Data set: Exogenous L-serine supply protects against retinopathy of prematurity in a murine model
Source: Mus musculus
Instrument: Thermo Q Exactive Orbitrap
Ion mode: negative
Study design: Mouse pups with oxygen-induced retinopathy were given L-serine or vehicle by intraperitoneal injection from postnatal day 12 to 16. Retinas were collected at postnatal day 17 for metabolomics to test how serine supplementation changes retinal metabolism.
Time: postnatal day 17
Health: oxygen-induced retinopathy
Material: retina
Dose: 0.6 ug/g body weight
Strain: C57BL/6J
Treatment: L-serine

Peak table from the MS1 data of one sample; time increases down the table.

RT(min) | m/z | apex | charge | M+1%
10.05 | 437.0184 | 4.6e4 | - | -
10.05 | 473.1837 | 4.5e4 | - | -
10.05 | 216.8289 | 4.0e4 | - | -
10.05 | 136.8617 | 3.9e4 | - | -
10.05 | 152.0373 | 3.8e4 | - | -
10.05 | 218.0090 | 3.2e4 | - | -
10.05 | 198.8636 | 2.9e4 | - | -
10.05 | 488.2025 | 2.8e4 | - | -
10.05 | 350.0477 | 2.6e4 | - | -
10.05 | 84.7109 | 2.5e4 | - | -
10.05 | 79.9560 | 2.3e4 | - | -
10.05 | 207.8286 | 2.2e4 | - | -
10.05 | 278.9973 | 1.9e4 | - | -
10.05 | 272.9222 | 1.7e4 | - | -
10.05 | 87.2974 | 1.6e4 | - | -
10.05 | 254.0005 | 1.4e4 | - | -
10.05 | 827.9819 | 1.3e4 | - | -
10.05 | 484.1298 | 1.3e4 | - | -
10.05 | 115.5791 | 1.2e4 | - | -
10.07 | 113.0230 | 8.0e4 | - | -
10.07 | 515.2307 | 5.8e4 | 1 | 19
10.07 | 197.0052 | 5.8e4 | - | -
10.07 | 203.8676 | 5.0e4 | - | -
10.07 | 394.0413 | 3.8e4 | - | -
10.07 | 134.8646 | 3.7e4 | - | -
10.07 | 127.0022 | 3.3e4 | - | -
10.07 | 375.0011 | 2.8e4 | - | -
10.07 | 571.0513 | 2.5e4 | - | -
10.07 | 116.0240 | 2.4e4 | - | -
10.07 | 78.3845 | 2.4e4 | - | -
10.07 | 263.9564 | 2.3e4 | - | -
10.07 | 236.0222 | 2.0e4 | - | -
10.07 | 353.9545 | 1.8e4 | - | -
10.07 | 100.6808 | 1.8e4 | - | -
10.07 | 201.0197 | 1.7e4 | - | -
10.07 | 115.5766 | 1.6e4 | - | -
10.07 | 906.1148 | 1.5e4 | - | -
10.07 | 574.9961 | 1.3e4 | - | -
10.07 | 157.3128 | 1.3e4 | - | -
10.07 | 201.0768 | 1.3e4 | - | -
10.07 | 88.4894 | 1.3e4 | - | -
10.07 | 88.4887 | 1.3e4 | - | -
10.07 | 828.0026 | 1.3e4 | - | -
10.07 | 88.4901 | 1.2e4 | - | -
10.07 | 684.2975 | 1.2e4 | - | -
10.09 | 501.2149 | 9.6e4 | 1 | 22
10.09 | 393.0119 | 4.7e4 | - | -
10.09 | 389.0115 | 4.6e4 | - | -
10.09 | 205.8657 | 4.1e4 | - | -
10.09 | 372.0296 | 3.5e4 | - | -
10.09 | 202.0706 | 3.5e4 | - | -
10.09 | 385.0612 | 3.1e4 | - | -
10.09 | 285.0208 | 2.6e4 | - | -
10.09 | 302.0981 | 2.4e4 | - | -
10.09 | 266.0657 | 2.3e4 | - | -
10.09 | 69.9171 | 2.1e4 | - | -
10.09 | 73.0282 | 2.1e4 | - | -
10.09 | 134.0424 | 1.9e4 | - | -
10.09 | 462.3094 | 1.6e4 | - | -
10.09 | 115.5778 | 1.6e4 | - | -
10.09 | 84.7115 | 1.5e4 | - | -
10.09 | 284.0877 | 1.5e4 | - | -
10.09 | 629.2462 | 1.5e4 | - | -
10.09 | 72.9918 | 1.4e4 | - | -
10.09 | 69.8912 | 1.3e4 | - | -
10.09 | 78.3534 | 1.3e4 | - | -
10.09 | 100.6817 | 1.3e4 | - | -
10.09 | 78.4160 | 1.2e4 | - | -
10.09 | 91.7170 | 1.2e4 | - | -
10.12 | 487.1994 | 8.4e4 | - | -
10.12 | 290.0869 | 7.6e4 | - | -
10.12 | 209.0289 | 4.1e4 | - | -
10.12 | 217.8345 | 2.5e4 | - | -
10.12 | 78.3856 | 2.3e4 | - | -
10.12 | 221.9314 | 1.6e4 | - | -
10.12 | 78.3850 | 1.5e4 | - | -
10.12 | 69.9177 | 1.4e4 | - | -
10.12 | 238.0191 | 1.2e4 | - | -
10.14 | 367.0505 | 8.3e4 | 1 | 18
10.14 | 173.0077 | 7.5e4 | - | -
10.14 | 274.9489 | 4.0e4 | - | -
10.14 | 337.0763 | 3.2e4 | - | -
10.14 | 158.0457 | 1.9e4 | - | -
10.14 | 330.9782 | 1.9e4 | - | -
10.14 | 135.0437 | 1.7e4 | - | -
10.14 | 173.0820 | 1.6e4 | - | -
10.14 | 196.0615 | 1.3e4 | - | -
10.16 | 128.0702 | 8.7e4 | - | -
10.16 | 99.0438 | 4.0e4 | - | -
10.16 | 134.0457 | 3.6e4 | - | -
10.16 | 544.0686 | 3.4e4 | - | -
10.16 | 216.9446 | 1.7e4 | - | -
10.16 | 256.9381 | 1.5e4 | - | -
10.16 | 391.9771 | 1.2e4 | - | -
10.18 | 133.9903 | 6.9e4 | - | -
10.18 | 165.9623 | 4.8e4 | - | -
10.20 | 347.0514 | 2.0e4 | - | -
10.20 | 243.0609 | 1.3e4 | - | -
10.20 | 208.0271 | 1.2e4 | - | -
10.23 | 231.0609 | 8.9e4 | - | -
10.23 | 187.0232 | 1.8e4 | - | -
10.25 | 247.0381 | 9.2e4 | 1 | 11
10.25 | 174.9818 | 6.9e4 | - | -
10.25 | 261.0716 | 5.7e4 | - | -
10.25 | 139.0498 | 1.2e4 | - | -
10.27 | 196.9928 | 5.1e4 | - | -
10.27 | 102.0547 | 4.1e4 | - | -
10.27 | 232.9233 | 3.9e4 | - | -
10.27 | 183.0396 | 2.7e4 | - | -
10.27 | 309.1079 | 2.5e4 | - | -
10.27 | 191.0545 | 1.6e4 | - | -
10.29 | 144.0651 | 5.2e4 | - | -
10.29 | 175.0646 | 4.9e4 | - | -
10.29 | 101.0231 | 4.6e4 | - | -
10.29 | 170.0443 | 2.9e4 | - | -
10.29 | 200.0550 | 2.8e4 | - | -
10.29 | 364.0873 | 2.0e4 | - | -
10.29 | 117.9273 | 1.5e4 | - | -
10.29 | 174.9536 | 1.3e4 | - | -
10.31 | 194.9384 | 2.7e4 | - | -
10.34 | 115.0427 | 5.2e4 | - | -
10.34 | 227.0217 | 1.6e4 | - | -
10.34 | 193.0702 | 1.5e4 | - | -
10.34 | 263.0694 | 1.2e4 | - | -
10.36 | 366.0487 | 5.6e4 | - | -
10.36 | 194.0236 | 2.6e4 | - | -
10.36 | 173.9560 | 2.0e4 | 1 | 21
10.36 | 288.1189 | 1.9e4 | - | -
10.36 | 155.9455 | 1.2e4 | - | -
10.38 | 194.9044 | 7.4e4 | - | -
10.38 | 368.0364 | 4.8e4 | - | -
10.38 | 213.0061 | 2.7e4 | - | -
10.38 | 145.0127 | 2.4e4 | - | -
10.38 | 75.0075 | 2.2e4 | - | -
10.38 | 207.0132 | 1.4e4 | - | -
10.38 | 161.0076 | 1.4e4 | - | -
10.38 | 177.0388 | 1.3e4 | - | -
10.41 | 424.0318 | 3.1e4 | - | -
10.41 | 202.0342 | 2.1e4 | - | -
10.41 | 94.9959 | 1.8e4 | - | -
10.41 | 348.0591 | 1.6e4 | - | -
10.43 | 302.0538 | 4.6e4 | - | -
10.43 | 240.0170 | 4.4e4 | - | -
10.45 | 383.1131 | 8.1e4 | 1 | 14
10.45 | 350.0716 | 5.2e4 | - | -
10.45 | 78.9578 | 1.6e4 | - | -
10.48 | 521.1023 | 4.0e4 | - | -
10.48 | 543.0839 | 3.5e4 | - | -
10.48 | 120.0189 | 2.6e4 | - | -
10.48 | 337.0762 | 2.1e4 | - | -
10.48 | 78.3857 | 1.9e4 | - | -
10.48 | 84.7121 | 1.7e4 | - | -
10.48 | 500.2311 | 1.3e4 | - | -
10.50 | 273.9649 | 8.3e4 | 1 | 11
10.50 | 387.0432 | 4.7e4 | - | -
10.50 | 211.9953 | 3.6e4 | - | -
10.50 | 262.9722 | 3.2e4 | - | -
10.50 | 138.0216 | 2.3e4 | - | -
10.50 | 265.1467 | 2.3e4 | - | -
10.50 | 229.9969 | 1.8e4 | - | -
10.50 | 96.9918 | 1.8e4 | - | -
10.50 | 349.0876 | 1.8e4 | - | -
10.50 | 96.9683 | 1.6e4 | - | -
10.50 | 88.4883 | 1.5e4 | - | -
10.50 | 69.9175 | 1.4e4 | - | -
10.50 | 462.3089 | 1.4e4 | - | -
10.50 | 100.6815 | 1.2e4 | - | -
10.53 | 382.0994 | 7.9e4 | 1 | 14
10.53 | 568.0989 | 3.5e4 | - | -
10.53 | 393.0514 | 3.1e4 | - | -
10.53 | 78.3850 | 2.2e4 | - | -
10.53 | 130.0230 | 2.2e4 | - | -
10.53 | 216.8291 | 1.8e4 | - | -
10.53 | 88.4894 | 1.5e4 | - | -
10.53 | 264.9705 | 1.4e4 | - | -
10.53 | 157.3151 | 1.2e4 | - | -
10.55 | 187.1074 | 3.1e4 | - | -
10.55 | 221.9305 | 1.3e4 | - | -
10.55 | 105.0179 | 1.3e4 | - | -
10.57 | 216.0877 | 1.4e4 | - | -
10.57 | 228.0878 | 1.4e4 | - | -
10.57 | 116.0239 | 1.4e4 | - | -
10.57 | 119.0236 | 1.4e4 | - | -
10.57 | 214.0720 | 1.3e4 | - | -
10.59 | 132.8664 | 8.3e4 | - | -
10.59 | 134.8633 | 4.4e4 | - | -
10.59 | 232.9233 | 2.1e4 | - | -
10.59 | 194.9955 | 1.8e4 | - | -
10.59 | 225.0881 | 1.3e4 | - | -
10.62 | 172.9565 | 9.2e4 | - | -
10.62 | 286.0591 | 7.3e4 | - | -
10.62 | 166.0166 | 2.0e4 | - | -
10.64 | 628.0551 | 6.7e4 | 1 | 25
10.64 | 154.9459 | 5.5e4 | - | -
10.64 | 189.0026 | 4.4e4 | - | -
10.64 | 242.0327 | 2.9e4 | - | -
10.64 | 131.0449 | 1.6e4 | - | -
10.64 | 280.0121 | 1.5e4 | - | -
10.64 | 194.9384 | 1.4e4 | - | -
10.64 | 650.0363 | 1.3e4 | - | -
